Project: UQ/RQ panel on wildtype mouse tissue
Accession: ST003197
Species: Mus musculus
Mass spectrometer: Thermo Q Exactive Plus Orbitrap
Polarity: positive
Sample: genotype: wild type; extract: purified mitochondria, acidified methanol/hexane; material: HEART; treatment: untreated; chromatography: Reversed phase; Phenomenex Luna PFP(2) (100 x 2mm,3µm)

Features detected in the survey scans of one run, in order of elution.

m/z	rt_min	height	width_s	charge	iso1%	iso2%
743.225	4.34	1.7e4	4	-	-	-
714.459	4.35	6.2e4	2	-	-	-
757.591	4.35	3.8e4	10	-	-	-
940.736	4.35	3.5e4	6	-	-	-
611.358	4.35	3.4e4	13	-	-	-
760.211	4.35	3.2e4	6	-	-	-
856.662	4.35	2.0e4	2	-	-	-
731.546	4.36	5.6e4	4	-	-	-
630.619	4.36	4.7e4	20	-	-	-
808.609	4.36	4.4e4	4	-	-	-
615.622	4.36	4.0e4	15	-	-	-
703.552	4.36	3.1e4	2	-	-	-
861.516	4.36	2.9e4	2	-	-	-
821.608	4.36	2.0e4	6	-	-	-
714.200	4.37	3.7e4	12	-	-	-
729.567	4.37	3.1e4	8	-	-	-
754.509	4.37	2.8e4	6	-	-	-
676.543	4.37	1.9e4	4	-	-	-
898.724	4.37	1.9e4	9	-	-	-
724.237	4.37	1.8e4	20	-	-	-
824.656	4.38	4.5e4	11	-	-	-
606.537	4.38	3.8e4	6	-	-	-
840.680	4.38	2.4e4	3	-	-	-
762.562	4.38	2.3e4	4	-	-	-
669.532	4.38	2.0e4	5	-	-	-
717.153	4.38	1.7e4	7	-	-	-
742.580	4.39	5.0e4	10	-	-	-
829.612	4.39	4.4e4	12	-	-	-
800.614	4.39	4.2e4	7	-	-	-
714.216	4.39	4.2e4	13	-	-	-
706.543	4.39	4.0e4	4	-	-	-
775.587	4.39	4.0e4	16	-	-	-
622.551	4.39	3.7e4	4	-	-	-
868.699	4.39	3.4e4	7	1	76	-
670.529	4.39	3.2e4	6	-	-	-
951.677	4.39	3.1e4	5	-	-	-
974.732	4.39	1.8e4	8	-	-	-
984.757	4.39	1.8e4	4	-	-	-
684.544	4.40	6.3e4	6	-	-	-
698.550	4.40	4.9e4	5	-	-	-
692.196	4.40	4.4e4	7	-	-	-
737.507	4.40	3.7e4	4	-	-	-
659.198	4.40	3.7e4	5	-	-	-
719.145	4.40	3.4e4	7	-	-	-
664.579	4.40	3.4e4	7	-	-	-
883.702	4.40	3.0e4	3	-	-	-
843.645	4.40	3.0e4	4	-	-	-
873.646	4.40	3.0e4	7	-	-	-
678.262	4.40	2.8e4	6	-	-	-
946.727	4.40	2.8e4	8	-	-	-
805.587	4.40	2.7e4	6	-	-	-
648.206	4.40	2.6e4	13	-	-	-
743.069	4.40	2.4e4	7	-	-	-
854.699	4.40	2.2e4	9	-	-	-
765.074	4.40	2.1e4	8	-	-	-
709.258	4.40	1.7e4	9	-	-	-
734.569	4.41	7.4e4	4	-	-	-
733.552	4.41	6.6e4	9	-	-	-
814.356	4.41	5.6e4	4	1	51	-
636.565	4.41	4.5e4	6	1	53	-
676.529	4.41	4.0e4	6	-	-	-
866.673	4.41	3.7e4	6	-	-	-
631.477	4.41	3.3e4	6	-	-	-
887.666	4.41	3.2e4	6	-	-	-
656.529	4.41	3.1e4	5	-	-	-
630.510	4.41	3.1e4	4	-	-	-
714.562	4.41	2.9e4	4	-	-	-
964.721	4.41	2.7e4	7	-	-	-
711.561	4.41	2.4e4	6	-	-	-
643.529	4.42	5.3e4	14	-	-	-
604.529	4.42	4.8e4	7	-	-	-
810.682	4.42	4.5e4	4	-	-	-
683.534	4.42	4.4e4	12	-	-	-
780.671	4.42	3.9e4	4	-	-	-
763.311	4.42	3.8e4	7	-	-	-
702.526	4.42	3.8e4	2	-	-	-
920.714	4.42	3.7e4	14	-	-	-
919.723	4.42	2.7e4	6	-	-	-
866.148	4.42	2.7e4	7	-	-	-
918.704	4.42	2.7e4	6	-	-	-
811.664	4.42	2.6e4	5	-	-	-
903.694	4.42	2.2e4	8	-	-	-
957.726	4.42	1.7e4	7	-	-	-
675.239	4.42	1.6e4	5	-	-	-
966.751	4.42	1.6e4	2	-	-	-
709.502	4.43	7.3e4	7	-	-	-
689.518	4.43	5.0e4	12	-	-	-
801.603	4.43	5.0e4	3	-	-	-
652.560	4.43	4.7e4	7	-	-	-
738.645	4.43	4.6e4	7	-	-	-
776.573	4.43	4.1e4	12	-	-	-
752.648	4.43	3.9e4	4	-	-	-
736.633	4.43	3.9e4	6	-	-	-
632.638	4.43	3.7e4	26	-	-	-
829.624	4.43	3.7e4	7	-	-	-
897.730	4.43	3.6e4	11	-	-	-
921.747	4.43	3.5e4	9	-	-	-
886.678	4.43	3.5e4	12	-	-	-
923.181	4.43	3.4e4	4	-	-	-
844.638	4.43	3.4e4	6	-	-	-
